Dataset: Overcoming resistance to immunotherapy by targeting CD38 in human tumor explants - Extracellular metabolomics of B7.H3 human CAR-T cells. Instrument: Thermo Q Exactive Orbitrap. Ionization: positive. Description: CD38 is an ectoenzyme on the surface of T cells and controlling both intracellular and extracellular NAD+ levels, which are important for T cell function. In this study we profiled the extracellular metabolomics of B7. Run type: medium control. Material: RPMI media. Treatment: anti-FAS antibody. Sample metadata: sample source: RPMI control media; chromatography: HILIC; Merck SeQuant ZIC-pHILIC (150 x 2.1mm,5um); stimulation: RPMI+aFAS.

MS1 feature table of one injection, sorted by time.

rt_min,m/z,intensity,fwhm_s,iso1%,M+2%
3.20,296.060,7.2e5,12,-,-
3.20,218.083,6.2e5,13,-,-
3.20,377.045,4.9e5,12,-,-
3.20,132.066,4.7e5,24,-,-
3.20,286.090,3.4e5,23,-,-
3.20,125.107,3.2e5,29,-,-
3.22,399.027,1.4e6,14,-,-
3.22,216.050,1.1e6,10,-,-
3.22,266.139,1.1e6,23,-,-
3.22,248.113,8.6e5,27,-,-
3.22,160.087,5.3e5,15,-,-
3.22,319.129,4.7e5,17,-,-
3.22,124.063,4.7e5,17,-,-
3.24,126.066,2.1e6,20,-,-
3.24,313.103,2.0e6,15,18,-
3.24,270.155,7.7e5,27,-,-
3.24,150.055,6.3e5,15,-,-
3.24,199.054,3.6e5,20,-,-
3.26,156.066,3.0e6,15,10,-
3.26,168.066,1.8e6,18,-,-
3.26,297.108,1.3e6,31,15,-
3.26,235.060,1.1e6,13,-,-
3.26,216.087,8.5e5,16,-,-
3.26,230.102,7.8e5,18,-,-
3.26,198.076,4.9e5,43,-,-
3.26,276.144,4.1e5,30,-,-
3.26,228.123,3.1e5,90,-,-
3.28,144.982,1.4e6,45,-,-
3.28,148.087,7.9e5,21,-,-
3.28,146.981,6.9e5,45,-,-
3.28,246.117,3.8e5,16,-,-
3.28,272.113,3.7e5,31,-,-
3.28,171.149,3.5e5,126,-,-
3.28,206.049,3.3e5,20,-,-
3.28,178.071,3.3e5,29,-,-
3.30,340.114,8.1e5,27,-,-
3.30,290.123,3.1e5,39,-,-
3.32,197.104,2.2e6,15,-,-
3.32,302.123,6.5e5,21,-,-
3.32,172.097,6.0e5,27,-,-
3.32,438.152,3.1e5,23,-,-
3.34,253.128,1.1e6,30,-,-
3.34,172.061,1.1e6,15,-,-
3.34,140.071,8.5e5,15,-,-
3.34,244.154,7.3e5,22,-,-
3.34,196.108,5.7e5,49,-,-
3.36,266.102,1.3e6,21,-,-
3.36,290.102,1.2e6,25,21,-
3.36,246.134,8.8e5,23,-,-
3.36,280.129,7.5e5,25,-,-
3.36,254.114,3.9e5,26,-,-
3.36,214.119,3.3e5,30,-,-
3.36,275.110,3.2e5,21,-,-
3.36,238.119,3.1e5,50,-,-
3.38,288.119,6.1e5,16,-,-
3.38,212.056,3.9e5,15,-,-
3.40,217.071,5.3e5,16,-,-
3.41,85.076,9.2e5,6,-,-
3.41,327.098,5.7e5,20,-,-
3.41,185.056,4.1e5,17,-,-
3.43,88.076,1.4e6,31,-,-
3.43,139.087,9.4e5,20,-,-
3.43,216.069,8.5e5,22,-,-
3.45,326.125,2.5e6,10,12,-
3.45,121.076,1.0e6,22,-,-
3.45,277.016,7.1e5,10,-,-
3.45,301.103,6.9e5,29,-,-
3.45,254.063,5.8e5,14,-,-
3.45,255.098,5.8e5,22,-,-
3.45,325.129,5.6e5,8,-,-
3.45,255.034,4.6e5,13,-,-
3.45,271.064,4.4e5,10,-,-
3.45,450.170,4.2e5,38,-,-
3.45,368.138,3.1e5,28,-,-
3.47,272.060,1.8e6,10,-,-
3.47,430.099,7.1e5,9,-,-
3.47,309.099,4.1e5,8,-,-
3.47,429.103,3.4e5,9,-,-
3.47,245.077,3.2e5,14,-,-
3.47,338.342,3.1e5,30,-,-
3.49,343.131,3.2e6,9,14,-
3.49,232.082,2.4e6,22,12,11
3.49,158.118,1.0e6,29,-,-
3.49,185.101,9.2e5,16,-,-
3.49,342.134,7.9e5,9,-,-
3.49,274.092,7.4e5,19,-,-
3.49,289.066,4.4e5,15,-,-
3.51,221.103,1.1e6,19,-,-
3.51,144.066,9.3e5,14,-,-
3.51,120.056,6.1e5,15,-,-
3.51,154.086,4.5e5,37,-,-
3.51,265.118,3.3e5,27,-,-
3.53,242.114,3.1e6,34,12,-
3.53,109.076,2.3e6,9,-,-
3.53,268.118,1.2e6,27,-,-
3.53,188.092,9.2e5,21,-,-
3.53,120.068,8.5e5,14,-,-
3.53,186.090,8.4e5,17,-,-
3.53,154.061,7.7e5,22,-,-
3.53,233.092,7.1e5,20,-,-
3.53,160.133,5.4e5,16,-,-
3.53,184.133,4.8e5,16,-,-
3.55,289.103,1.9e6,16,-,-
3.55,153.066,1.0e6,38,-,-
3.55,142.050,8.4e5,26,-,-
3.55,269.113,8.1e5,22,-,-
3.55,286.104,4.6e5,15,-,-
3.55,130.065,3.2e5,15,-,-
3.57,185.103,3.8e5,12,-,-
3.59,211.089,4.2e5,13,-,-
3.59,161.082,3.4e5,22,-,-
3.59,206.066,3.1e5,21,-,-
3.61,109.076,2.7e6,9,-,-
3.61,377.146,2.7e6,23,-,-
3.61,97.076,1.9e6,6,-,-
3.61,169.050,1.0e6,16,-,-
3.61,85.076,9.7e5,5,-,-
3.61,158.093,8.7e5,80,-,-
3.61,103.087,8.7e5,8,-,-
3.61,142.086,7.0e5,16,-,-
3.61,155.045,6.3e5,14,-,-
3.61,229.118,6.0e5,30,-,-
3.61,112.112,5.7e5,82,-,-
3.61,116.082,5.6e5,15,-,-
3.61,129.102,5.4e5,8,-,-
3.61,120.044,4.7e5,19,-,-
3.61,328.120,4.6e5,10,-,-
3.61,180.113,3.9e5,10,-,-
3.61,227.055,3.7e5,22,-,-
3.61,223.119,3.4e5,15,-,-
3.61,162.103,3.2e5,9,-,-
3.63,187.060,3.1e6,14,-,-
3.63,151.062,2.3e6,7,-,-
3.63,245.066,2.1e6,12,-,-
3.63,137.046,6.9e5,16,-,-
3.63,150.066,6.8e5,16,-,-
3.63,138.019,5.7e5,10,-,-
3.63,103.050,3.5e5,10,-,-
3.63,392.288,3.4e5,98,-,-
3.65,170.069,6.6e5,3,-,-
3.65,114.068,6.5e5,12,-,-
3.65,248.076,3.7e5,41,-,-
3.65,193.002,3.3e5,116,-,-
3.67,170.071,1.3e6,12,-,-
3.67,116.046,1.1e6,14,-,-
3.67,362.152,1.1e6,12,-,-
3.67,182.045,1.0e6,12,-,-
3.67,170.021,8.3e5,17,-,-
3.67,113.075,7.9e5,8,-,-
3.67,113.075,6.8e5,12,-,-
3.67,73.040,5.4e5,15,-,-
3.67,378.149,5.2e5,23,-,-
3.69,170.087,2.1e6,17,-,-
3.69,273.059,8.8e5,16,-,-
3.69,152.064,4.9e5,9,-,-
3.69,350.135,3.7e5,35,-,-
3.69,188.064,3.4e5,14,-,-
3.69,247.144,3.1e5,24,-,-
3.71,274.055,3.4e6,16,8,-
3.71,195.077,2.8e6,31,-,-
3.71,145.072,2.4e6,15,-,-
3.71,151.098,2.1e6,5,-,-
3.71,154.098,2.0e6,5,-,-
3.71,86.060,1.6e6,22,-,-
3.71,179.093,1.4e6,6,-,-
3.71,156.077,1.3e6,16,-,-
3.71,175.098,1.3e6,17,-,-
3.71,193.109,1.2e6,5,-,-
3.71,149.082,1.0e6,10,-,-
3.71,139.098,9.3e5,5,-,-
3.71,126.103,9.1e5,7,-,-
3.71,235.069,8.0e5,19,-,-
3.71,214.088,7.6e5,12,-,-
3.71,206.104,7.4e5,16,-,-
3.71,177.114,7.4e5,10,-,-
3.71,189.114,6.9e5,7,-,-
3.71,218.103,6.8e5,10,-,-
3.71,142.061,5.6e5,30,-,-
3.71,124.051,4.9e5,19,-,-
3.71,215.054,4.7e5,15,-,-
3.71,224.103,4.4e5,48,-,-
3.71,234.160,3.2e5,21,-,-
3.72,110.071,2.0e6,3,-,-
3.72,118.123,1.4e6,16,-,-
3.72,155.093,1.3e6,10,-,-
3.72,163.098,1.3e6,6,-,-
3.72,102.066,8.1e5,15,-,-
3.72,115.087,7.9e5,7,-,-
3.72,165.066,6.6e5,56,-,-
3.72,193.097,4.9e5,13,-,-
3.72,156.113,4.4e5,27,-,-
3.72,245.150,4.0e5,66,-,-
3.72,121.040,3.7e5,19,-,-
3.74,99.055,1.8e6,12,-,-
3.74,195.081,1.1e6,16,-,-
3.74,376.142,5.7e5,27,-,-
3.74,207.018,5.1e5,130,-,-
3.74,177.066,5.0e5,25,-,-
3.74,74.097,4.6e5,101,-,-
3.74,231.084,4.5e5,23,-,-
3.74,106.065,4.3e5,15,-,-
3.74,115.039,3.5e5,23,-,-
3.76,151.062,2.8e6,17,16,-
3.76,346.145,2.1e6,13,-,-
3.76,307.097,1.1e6,10,-,-
3.76,283.104,8.1e5,22,-,-
3.76,122.060,3.2e5,17,-,-
3.78,144.102,1.4e6,30,-,-
3.78,286.071,9.2e5,17,-,-
3.78,118.065,7.1e5,20,-,-
3.78,322.103,3.7e5,32,-,-
3.78,248.058,3.1e5,13,-,-
3.80,140.082,3.2e6,5,-,-
3.80,98.071,2.9e6,5,-,-
3.80,110.071,2.9e6,5,-,-
3.80,151.098,2.8e6,5,-,-
3.80,85.076,2.7e6,5,-,-
3.80,154.098,2.1e6,5,-,-
3.80,149.082,2.1e6,5,-,-
3.80,163.098,1.9e6,5,-,-
3.80,179.093,1.8e6,5,-,-
3.80,125.082,1.8e6,5,-,-
3.80,249.123,1.5e6,21,-,-
3.80,193.109,1.5e6,5,-,-
3.80,181.108,1.4e6,5,-,-
3.80,126.103,1.4e6,10,-,-
3.80,139.098,1.4e6,5,-,-
3.80,111.092,1.3e6,5,-,-
3.80,117.066,1.3e6,5,-,-
3.80,103.087,1.3e6,6,-,-
3.80,123.067,1.3e6,6,-,-
3.80,168.113,1.3e6,6,-,-
3.80,138.103,1.3e6,7,-,-
3.80,150.055,1.3e6,17,-,-
3.80,220.119,1.2e6,19,-,-
3.80,164.093,1.2e6,5,-,-
3.80,207.124,1.2e6,5,-,-
3.80,165.077,1.2e6,6,-,-
3.80,177.114,1.2e6,3,-,-
3.80,191.093,1.1e6,13,-,-
3.80,169.109,1.1e6,10,-,-
3.80,150.103,1.1e6,5,-,-
3.80,197.104,1.1e6,8,-,-
3.80,162.055,1.1e6,13,-,-
3.80,208.119,1.0e6,14,-,-
3.80,176.093,9.9e5,5,-,-
3.80,165.114,9.7e5,5,-,-
3.80,142.098,9.5e5,15,-,-
3.80,115.087,9.3e5,3,-,-
3.80,205.108,9.3e5,12,-,-
3.80,178.109,9.1e5,16,-,-
3.80,232.119,8.9e5,12,-,-
3.80,164.082,8.6e5,13,-,-
3.80,144.113,8.1e5,24,-,-
3.80,216.106,8.1e5,31,-,-
3.80,178.098,8.0e5,15,-,-
3.80,230.139,7.5e5,19,-,-
3.80,434.137,7.3e5,17,-,-
3.80,153.077,7.1e5,10,-,-
3.80,195.124,7.0e5,19,-,-
3.80,259.130,6.9e5,15,-,-
3.80,152.093,6.2e5,28,-,-
3.80,223.119,5.8e5,7,-,-
3.80,153.114,5.8e5,8,-,-
3.80,195.088,5.1e5,17,-,-
3.80,170.104,4.5e5,7,-,-
3.80,286.140,4.3e5,34,-,-
3.80,187.099,4.2e5,25,-,-
3.80,190.098,3.8e5,10,-,-
3.80,152.119,3.6e5,8,-,-
3.80,257.150,3.4e5,15,-,-
3.80,231.124,3.2e5,9,-,-
3.84,212.103,3.0e6,20,12,-
3.84,197.056,4.4e5,17,-,-
3.84,235.008,4.2e5,12,-,-
3.84,113.023,3.4e5,13,-,-
3.86,127.050,3.4e6,15,-,-
3.86,131.034,2.6e6,12,-,-
3.86,216.087,1.9e6,21,-,-
3.86,124.039,1.6e6,23,-,-
3.86,174.076,1.1e6,27,-,-
3.86,145.072,9.4e5,3,-,-
3.86,75.055,8.1e5,12,-,-
3.86,235.137,6.7e5,38,-,-
3.88,168.066,2.2e6,21,-,-
3.88,196.064,9.0e5,22,-,-
3.90,97.076,2.8e6,5,-,-
3.90,122.071,2.8e6,6,-,-
3.90,170.092,2.7e6,20,8,-
3.90,110.071,2.6e6,6,-,-
3.90,151.098,2.6e6,6,-,-
3.90,136.087,2.4e6,5,-,-
3.90,154.098,2.4e6,3,-,-
3.90,125.082,1.9e6,7,-,-
3.90,163.098,1.8e6,5,-,-
3.90,179.093,1.7e6,7,-,-
3.90,128.082,1.7e6,6,-,-
3.90,152.082,1.7e6,7,-,-
3.90,193.109,1.4e6,8,-,-
3.90,181.109,1.4e6,6,-,-
3.90,209.102,1.4e6,29,-,-
3.90,149.082,1.4e6,5,-,-
3.90,139.098,1.4e6,7,-,-
3.90,138.066,1.2e6,7,-,-
3.90,167.093,1.2e6,7,-,-
3.90,168.113,1.2e6,5,-,-
3.90,145.097,1.2e6,12,-,-
3.90,138.103,1.1e6,5,-,-
3.90,85.076,1.1e6,9,-,-
3.90,150.103,1.0e6,7,-,-
3.90,165.114,1.0e6,7,-,-
3.90,87.055,9.9e5,8,-,-
3.90,165.077,9.9e5,7,-,-
3.90,123.067,9.7e5,9,-,-
3.90,206.104,8.9e5,5,-,-
3.90,131.082,8.9e5,6,-,-
3.90,141.077,8.5e5,12,-,-
3.90,164.093,8.0e5,7,-,-
3.90,148.087,7.6e5,7,-,-
3.90,168.077,6.8e5,28,-,-
3.90,89.071,6.5e5,12,-,-
3.90,130.098,6.0e5,18,-,-
3.90,183.124,5.5e5,15,-,-
3.90,233.114,4.7e5,21,-,-
3.90,84.056,4.5e5,9,-,-
3.90,203.103,4.0e5,50,-,-
3.90,214.108,3.4e5,59,-,-
3.90,226.129,3.2e5,27,-,-
3.90,315.119,3.1e5,61,-,-
3.94,231.098,2.2e6,35,11,-
3.94,244.129,1.8e6,21,14,-
3.94,381.155,1.5e6,33,-,-
3.94,384.129,1.4e6,37,-,-
3.94,158.081,1.3e6,31,-,-
3.94,116.071,1.2e6,28,-,-
3.94,357.088,7.1e5,31,-,-
3.94,188.128,6.1e5,46,-,-
3.94,272.077,5.6e5,17,-,-
3.94,220.082,5.1e5,17,-,-
3.94,357.146,4.3e5,10,-,-
3.94,151.080,4.2e5,31,-,-
3.94,224.038,3.6e5,14,-,-
3.94,251.114,3.6e5,17,-,-
3.94,273.108,3.3e5,17,-,-
3.96,190.108,2.4e6,47,11,-
3.96,137.046,1.9e6,5,-,-
3.96,310.113,8.5e5,16,-,-
3.96,210.088,5.5e5,18,-,-
3.96,297.054,4.7e5,20,-,-
3.96,214.155,4.6e5,24,-,-
3.96,179.082,4.0e5,24,-,-
3.98,104.071,3.4e6,15,-,-
3.98,197.129,1.7e6,22,-,-
3.98,175.083,9.8e5,14,-,-
3.98,335.089,9.5e5,22,-,-
3.98,296.124,9.3e5,36,-,-
3.98,197.064,6.6e5,17,-,-
3.98,152.047,6.1e5,139,-,-
3.98,285.108,3.1e5,81,-,-
3.99,343.113,2.5e6,23,16,-
3.99,215.066,2.0e6,24,-,-
3.99,343.064,9.5e5,39,-,-
3.99,229.056,4.2e5,28,-,-
4.01,196.060,1.5e6,21,-,-
4.01,295.032,6.6e5,22,-,-
4.01,212.055,6.5e5,20,-,-
4.01,243.061,5.8e5,23,-,-
4.01,291.116,5.6e5,24,-,-
4.01,222.080,3.7e5,24,-,-
4.01,190.071,3.1e5,36,-,-
4.03,217.082,1.1e6,21,-,-
4.03,257.088,5.7e5,25,-,-
4.03,186.113,4.1e5,20,-,-
4.03,239.066,3.4e5,36,-,-
4.05,114.055,8.3e5,25,-,-
4.05,194.085,7.4e5,28,-,-
4.07,149.071,1.6e6,17,-,-
4.07,301.041,1.2e6,31,-,-
4.07,335.127,1.1e6,23,20,-
4.07,410.138,7.5e5,37,-,-
4.07,287.124,4.0e5,64,-,-
4.07,180.151,3.2e5,23,-,-
4.09,229.082,1.4e6,20,13,-
4.09,154.050,9.6e5,27,-,-
4.09,194.081,9.6e5,25,-,-
4.09,252.081,7.3e5,13,-,-
4.09,180.022,3.2e5,18,-,-
4.11,254.063,8.8e5,12,-,-
4.11,272.124,3.8e5,25,-,-
4.11,355.051,3.3e5,15,-,-
4.13,120.066,1.9e6,32,-,-
4.13,284.060,1.6e6,29,-,-
4.13,226.119,1.4e6,27,-,-
4.13,227.103,1.3e6,37,15,-
4.13,140.107,9.3e5,13,-,-
4.13,490.176,8.7e5,40,44,-
4.13,444.142,7.1e5,20,-,-
4.13,181.084,5.8e5,30,-,-
4.13,160.097,5.0e5,41,-,-
4.13,241.082,3.7e5,38,-,-
